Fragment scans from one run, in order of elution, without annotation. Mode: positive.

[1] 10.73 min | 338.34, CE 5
mz|RelativeIntensity
69.81|20.0
81.06|53.3
111.11|30.7
143.26|64.0
156.98|18.7
169.26|56.0
212.19|61.3
240.23|26.7
242.47|18.7
271.30|20.0
279.09|29.3
301.08|24.0
304.30|20.0
311.41|30.7
329.52|49.3
338.18|24.0
338.30|30.7
338.35|100.0

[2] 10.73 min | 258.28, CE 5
mz|RelativeIntensity
176.99|100.0
209.13|61.8
221.13|58.8
240.85|79.4
258.28|55.9

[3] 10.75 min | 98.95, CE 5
mz|RelativeIntensity
50.22|34.6
52.73|100.0
53.12|28.5
61.17|42.3
64.28|46.1
65.29|32.3
65.69|46.2
66.90|28.8
66.98|61.0
67.80|28.8
72.41|82.7
74.43|36.5
78.31|40.4
86.29|40.4
92.11|57.5
93.74|55.8
98.78|57.7

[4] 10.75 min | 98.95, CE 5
mz|RelativeIntensity
56.15|59.4
66.64|46.9
92.50|78.1
93.46|59.4
94.67|100.0

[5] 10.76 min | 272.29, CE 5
mz|RelativeIntensity
56.89|20.6
60.57|24.0
60.61|19.8
71.69|19.5
75.23|17.2
77.90|24.1
82.03|52.4
82.89|21.5
94.16|18.1
97.98|18.9
108.60|27.5
112.89|21.5
116.17|29.2
116.40|38.7
123.95|18.9
134.07|32.7
135.02|12.9
146.09|20.6
146.22|19.8
150.20|19.8
154.84|16.3
171.07|24.9
180.56|27.5
203.11|18.1
204.58|18.1
209.53|23.2
209.63|18.1
224.13|19.8
247.20|14.6
252.56|32.7
256.17|36.1
261.15|23.2
263.20|30.9
272.29|100.0
272.30|16.4
272.52|26.6

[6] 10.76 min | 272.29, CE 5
mz|RelativeIntensity
79.41|34.0
128.36|34.0
131.92|36.0
180.13|48.0
198.49|36.0
198.99|56.0
199.02|34.0
203.66|30.0
214.89|100.0
230.24|30.0
237.45|46.0
257.55|30.0
272.10|40.0
272.29|36.0

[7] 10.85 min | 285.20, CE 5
mz|RelativeIntensity
59.29|32.3
62.51|100.0
62.92|68.4
75.77|39.1
89.59|25.6
98.86|18.0
100.90|24.8
102.05|27.1
105.89|17.3
115.22|45.8
116.82|22.5
143.84|16.5
148.75|41.4
167.07|21.0
170.46|72.2
171.43|30.8
173.02|18.0
173.26|27.8
177.76|22.5
186.44|30.8
186.88|17.3
187.63|24.0
201.30|79.7
203.48|38.4
222.97|18.8
237.80|30.8
241.96|31.6
255.30|18.0
261.91|55.6
265.88|24.8
267.93|27.8
276.31|19.5
280.18|15.0
282.66|24.0
285.09|24.0
285.20|42.8

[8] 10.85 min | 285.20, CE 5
mz|RelativeIntensity
59.73|40.8
63.62|25.3
91.45|26.8
108.11|22.5
116.81|22.5
124.80|23.9
141.35|22.5
172.85|45.1
208.06|26.8
213.03|59.1
233.88|36.6
239.05|43.7
244.16|32.4
278.80|57.8
285.12|38.0
285.20|100.0

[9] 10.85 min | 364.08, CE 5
mz|RelativeIntensity
67.07|33.6
79.32|48.8
80.20|47.3
81.30|45.8
81.98|33.6
85.63|56.4
99.98|68.7
103.46|39.7
115.95|33.6
123.59|33.6
126.43|36.5
140.29|39.5
144.85|32.0
164.09|39.4
184.73|48.8
189.01|47.3
191.92|38.1
195.51|35.1
209.67|50.3
217.81|35.1
228.51|47.3
234.08|53.4
237.92|59.5
243.71|44.2
252.11|50.3
264.33|41.2
272.73|53.4
285.66|96.1
286.03|48.8
286.63|33.6
299.26|80.9
311.31|45.8
325.51|56.4
346.91|35.1
352.72|48.8
364.08|100.0

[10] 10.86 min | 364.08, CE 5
mz|RelativeIntensity
74.22|76.8
77.73|55.8
111.04|74.4
125.48|58.2
191.29|62.8
226.34|37.2
276.89|34.9
282.43|46.5
296.06|44.2
299.83|69.8
317.88|95.4
325.07|100.0
360.32|74.4
364.07|32.6
364.26|55.8

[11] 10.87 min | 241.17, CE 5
mz|RelativeIntensity
51.11|26.5
54.40|44.6
55.16|37.1
61.55|67.4
61.63|28.9
66.67|32.5
71.48|48.2
79.53|31.3
79.97|16.9
109.90|28.6
111.70|90.4
118.90|19.3
131.03|24.1
134.98|37.3
141.63|26.5
148.59|38.5
150.62|100.0
153.80|33.5
161.05|45.8
161.35|30.1
165.12|49.4
166.02|50.6
186.62|33.7
201.99|28.9
207.24|27.7
210.31|38.5
213.89|33.7
214.13|18.1
218.01|16.9
223.02|26.5
223.82|30.1
229.74|24.1
234.81|21.7
241.17|49.4
241.18|16.9
241.21|78.3

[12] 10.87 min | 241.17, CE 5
mz|RelativeIntensity
85.20|29.8
95.08|56.1
96.99|42.1
112.47|61.4
120.07|36.8
146.90|31.6
161.08|57.9
175.78|24.5
177.50|100.0
179.17|26.3
192.12|33.3
215.13|40.4
219.42|42.1
241.07|31.6
241.17|73.7

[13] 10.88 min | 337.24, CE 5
mz|RelativeIntensity
65.67|10.4
81.71|9.4
81.73|15.6
82.04|9.0
82.15|15.1
85.30|8.5
87.16|17.5
115.32|31.1
122.95|13.2
131.95|9.9
146.97|14.1
168.52|12.3
170.44|12.3
173.99|15.1
174.93|13.2
179.04|14.1
195.18|10.4
197.00|14.6
201.11|9.0
208.80|10.9
225.08|18.4
228.08|15.6
250.14|21.7
251.21|10.4
270.08|10.9
287.29|11.3
287.56|11.8
290.06|9.4
299.81|14.6
303.41|10.4
307.77|21.7
328.56|9.0
329.54|9.0
337.19|9.0
337.23|100.0
337.36|10.4

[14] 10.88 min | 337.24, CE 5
mz|RelativeIntensity
75.45|13.7
80.46|5.7
109.94|6.5
160.01|4.2
166.96|9.2
173.45|5.4
188.19|10.7
189.78|5.3
200.84|5.7
210.37|5.0
219.06|5.1
232.86|5.7
257.90|8.0
261.61|13.1
261.73|10.1
282.27|22.3
288.14|9.2
303.30|5.4
335.01|4.5
337.24|100.0

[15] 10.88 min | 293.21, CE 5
mz|RelativeIntensity
59.88|58.0
63.74|58.0
66.90|70.0
73.05|32.0
75.89|45.3
79.23|48.0
86.70|72.0
92.64|48.0
97.29|44.0
99.91|31.3
102.94|47.7
114.81|38.0
120.00|100.0
135.07|76.0
136.06|68.0
170.67|40.0
190.64|45.9
193.60|44.0
204.97|54.0
207.40|70.0
211.14|40.0
211.45|82.0
219.17|28.0
229.69|40.0
237.12|98.0
251.14|70.0
257.56|40.0
266.65|36.0
279.15|92.0
281.26|82.0
287.47|48.0
289.92|50.0
293.09|40.0
293.11|92.0
293.17|48.0
293.21|74.0

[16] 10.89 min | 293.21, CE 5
mz|RelativeIntensity
126.40|19.4
164.26|19.4
191.71|46.6
201.04|24.6
201.32|27.2
243.74|23.3
245.35|24.6
254.86|38.8
266.15|46.6
276.62|62.1
293.14|22.0
293.20|100.0
293.21|99.4

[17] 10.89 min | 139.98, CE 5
mz|RelativeIntensity
54.27|11.9
55.41|17.8
56.44|13.1
58.45|15.2
62.69|24.6
62.79|7.9
63.95|20.4
67.20|22.0
68.92|7.9
80.24|16.7
81.01|9.3
82.89|12.6
84.19|14.7
86.32|20.4
87.24|9.4
88.82|7.9
89.18|11.5
96.26|7.3
98.95|100.0
99.05|7.9
100.95|18.3
118.37|22.5
131.85|8.4
132.93|22.0
138.00|11.0

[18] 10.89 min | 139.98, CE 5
mz|RelativeIntensity
55.71|27.5
59.64|37.2
66.13|48.3
75.21|25.3
83.40|56.1
91.54|17.6
98.95|100.0
100.95|20.9
102.95|15.4
110.57|20.9
115.98|25.3
123.57|19.8
139.98|17.6

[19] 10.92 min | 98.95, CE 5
mz|RelativeIntensity
54.36|37.5
54.93|47.9
57.03|39.6
57.41|70.8
60.28|54.2
62.74|60.0
67.09|35.4
67.17|31.2
70.08|47.6
93.86|100.0

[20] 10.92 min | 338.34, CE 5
mz|RelativeIntensity
65.29|71.3
92.64|41.6
95.06|80.5
98.10|72.2
117.13|88.9
127.11|94.4
137.56|49.4
156.70|61.1
165.39|58.1
172.02|100.0
174.43|66.6
225.01|63.9
276.83|77.8
283.28|63.9
297.17|41.7
301.13|58.3
338.23|44.4
338.24|61.6
338.34|41.7

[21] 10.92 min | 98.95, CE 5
mz|RelativeIntensity
54.98|57.6
58.78|69.7
94.38|100.0

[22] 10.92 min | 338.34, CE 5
mz|RelativeIntensity
51.30|68.3
72.26|46.3
153.71|73.2
159.07|45.8
177.15|34.1
191.12|46.3
198.18|34.1
206.26|36.6
216.05|46.3
238.21|48.8
249.77|36.6
289.02|68.3
301.08|68.3
301.65|92.7
321.72|68.3
322.32|34.1
338.24|43.9
338.34|100.0

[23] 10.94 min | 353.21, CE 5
mz|RelativeIntensity
55.24|26.8
56.69|22.7
58.54|24.7
62.84|56.7
66.66|23.7
71.79|25.8
75.02|22.7
108.16|21.7
113.36|26.8
119.08|22.7
119.84|28.9
122.24|22.7
127.91|25.8
138.28|45.4
156.57|29.9
161.93|21.7
170.44|27.8
186.23|35.1
186.79|23.7
189.16|21.7
197.77|30.9
206.22|38.1
237.07|24.7
242.50|33.0
249.04|22.7
261.18|28.9
262.73|40.2
263.90|62.9
266.97|22.7
271.93|32.0
284.24|21.7
305.07|30.9
312.91|21.7
325.21|48.5
328.41|29.9
353.21|100.0

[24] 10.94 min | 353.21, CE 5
mz|RelativeIntensity
77.52|32.0
117.03|20.0
124.66|20.0
165.87|69.3
188.06|29.3
188.68|22.7
195.02|37.3
243.52|29.3
267.46|100.0
270.90|24.0
314.86|24.0
349.72|20.0
353.14|22.7
353.21|68.0
353.22|22.7
353.27|33.3

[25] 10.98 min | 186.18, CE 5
mz|RelativeIntensity
50.98|20.6
54.55|26.5
70.24|32.3
81.82|33.8
85.63|26.0
88.38|35.3
88.74|29.4
95.57|69.1
96.43|50.0
107.37|23.5
112.33|41.2
128.27|23.5
133.87|20.6
135.15|25.0
144.00|52.9
147.58|45.6
148.11|20.6
148.95|25.0
155.89|22.1
164.09|57.4
167.06|44.1
176.74|20.6
178.29|27.9
179.25|76.5
186.18|100.0
186.53|44.1

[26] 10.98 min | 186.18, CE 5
mz|RelativeIntensity
94.14|40.7
102.40|29.6
116.10|25.9
145.95|27.8
184.11|53.7
186.18|100.0

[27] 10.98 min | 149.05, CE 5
mz|RelativeIntensity
50.55|34.7
54.94|27.5
55.92|26.2
57.80|22.5
59.83|23.8
63.22|93.8
69.66|27.5
73.43|23.8
73.61|28.8
83.67|21.3
87.51|20.0
88.56|24.4
93.03|40.0
105.03|100.0
105.58|52.5
107.63|30.0
109.96|30.0
115.40|23.8
118.84|22.5
120.16|53.8
121.12|26.2
121.81|40.0
131.08|20.0
131.24|32.5
132.20|20.0
141.96|40.0
149.05|71.2

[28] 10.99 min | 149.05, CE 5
mz|RelativeIntensity
77.03|77.8
81.06|27.8
97.81|100.0
106.53|51.9
110.07|51.6
138.83|31.5
149.05|82.3
149.05|39.9
149.13|36.5

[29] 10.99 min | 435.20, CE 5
mz|RelativeIntensity
52.18|31.8
62.06|16.5
62.77|29.3
97.32|24.2
100.58|20.4
106.04|41.7
118.66|33.0
124.71|37.2
125.94|28.6
158.13|16.5
163.84|16.5
175.25|37.4
175.97|30.8
181.55|49.4
198.82|19.8
210.39|19.8
222.91|24.2
234.81|17.6
245.56|24.2
245.62|41.7
275.57|31.9
283.61|60.4
285.02|58.3
315.07|29.7
319.51|40.6
320.10|16.5
327.47|20.9
397.70|18.7
404.80|20.9
411.17|20.9
411.69|23.1
411.98|19.8
415.58|22.0
427.80|40.6
435.18|26.4
435.20|100.0

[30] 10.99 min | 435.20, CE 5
mz|RelativeIntensity
105.70|26.3
118.91|26.3
126.22|27.1
145.09|15.1
241.61|15.9
277.45|15.1
285.25|39.8
313.69|33.5
354.88|16.7
356.21|11.2
360.36|11.2
373.22|19.1
393.92|17.5
397.40|98.8
416.74|14.3
428.26|51.8
435.20|100.0

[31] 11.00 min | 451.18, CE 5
mz|RelativeIntensity
50.42|54.5
52.50|64.2
55.26|92.1
74.00|62.3
75.34|50.7
78.41|58.5
78.45|39.4
86.85|37.7
96.13|50.9
98.90|88.7
103.63|41.5
145.08|98.1
145.26|39.6
162.55|39.6
170.34|94.3
171.88|69.8
172.99|49.0
204.74|50.9
221.10|37.7
231.14|60.4
295.42|64.2
305.76|39.6
307.07|100.0
313.29|69.8
314.31|49.0
315.62|43.4
324.82|39.6
361.28|45.3
361.81|92.4
369.24|41.5
383.45|50.9
390.21|39.6
441.18|81.2
451.18|70.5
451.19|52.9
451.24|43.4

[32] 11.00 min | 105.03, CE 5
mz|RelativeIntensity
68.99|48.7
85.81|100.0

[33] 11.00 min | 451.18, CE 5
mz|RelativeIntensity
50.91|28.9
78.62|30.4
91.08|40.6
173.66|23.2
206.69|40.6
214.79|20.3
277.23|42.0
288.97|68.1
327.80|36.2
340.20|47.8
353.87|46.4
366.48|100.0
451.18|74.0
451.19|40.4

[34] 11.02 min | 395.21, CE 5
mz|RelativeIntensity
61.81|58.2
71.93|52.1
72.78|65.7
76.02|34.4
77.33|100.0
77.81|67.2
78.63|37.3
84.30|61.2
84.99|32.9
88.24|53.8
92.93|35.8
104.38|43.2
119.10|47.8
140.35|43.3
143.28|89.6
151.89|44.7
155.10|40.3
171.99|58.2
173.52|59.7
181.65|38.8
181.87|74.7
182.34|46.3
216.85|49.3
229.14|35.8
245.98|44.7
264.87|35.8
270.94|55.3
271.80|58.2
290.89|68.7
293.55|40.3
318.57|49.3
336.02|59.7
342.00|64.2
345.57|40.3
359.68|49.3
395.22|89.6

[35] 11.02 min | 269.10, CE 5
mz|RelativeIntensity
142.58|12.2
142.65|26.9
157.43|35.9
171.71|26.1
172.98|11.4
183.02|12.2
224.04|22.8
224.08|17.1
240.05|13.0
248.01|12.2
254.21|12.2
269.10|100.0

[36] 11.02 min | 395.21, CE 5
mz|RelativeIntensity
54.03|39.5
81.65|69.2
106.58|37.2
112.53|74.4
134.79|62.8
141.54|44.2
149.71|79.0
158.53|44.2
172.97|34.9
181.34|37.2
292.16|46.5
303.30|81.4
309.26|62.8
312.51|55.8
314.84|44.2
320.92|51.2
347.36|100.0
395.21|62.4
395.21|67.8

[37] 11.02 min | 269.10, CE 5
mz|RelativeIntensity
71.67|18.6
77.54|23.7
95.74|19.5
133.73|20.3
185.90|22.9
192.82|16.1
195.07|42.4
227.12|19.5
249.29|15.3
264.87|13.6
269.10|100.0

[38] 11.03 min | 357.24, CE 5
mz|RelativeIntensity
61.30|14.0
61.65|30.9
65.48|50.0
70.89|18.4
74.82|14.0
86.11|62.5
87.19|30.9
89.16|26.5
89.46|20.6
95.15|25.7
107.95|15.4
125.42|14.6
134.48|25.7
143.08|14.7
147.19|27.2
154.94|15.4
160.03|41.2
164.78|20.6
173.90|42.7
181.47|34.6
184.67|14.0
195.02|16.2
197.04|16.9
210.37|16.2
228.38|17.7
245.37|27.9
251.95|14.0
255.16|28.7
268.99|17.7
297.87|16.9
317.34|33.8
325.21|100.0
326.22|27.9
335.27|14.7
357.24|39.0
357.28|15.4

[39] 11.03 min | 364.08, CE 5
mz|RelativeIntensity
120.49|26.8
129.31|26.8
214.82|92.9
229.06|39.3
246.35|37.5
270.55|26.8
295.20|55.4
315.38|35.7
318.03|33.9
318.05|80.4
321.18|58.9
364.07|92.9
364.08|100.0

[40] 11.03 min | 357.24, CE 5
mz|RelativeIntensity
64.39|36.2
100.58|40.4
119.08|53.2
134.48|29.8
164.02|100.0
177.01|31.9
205.12|59.6
210.11|57.5
221.07|59.6
255.16|46.8
319.80|57.5
325.21|55.3
326.21|31.9
357.14|40.4
357.24|89.4
357.30|38.3

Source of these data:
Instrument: Waters SYNAPT G2-S
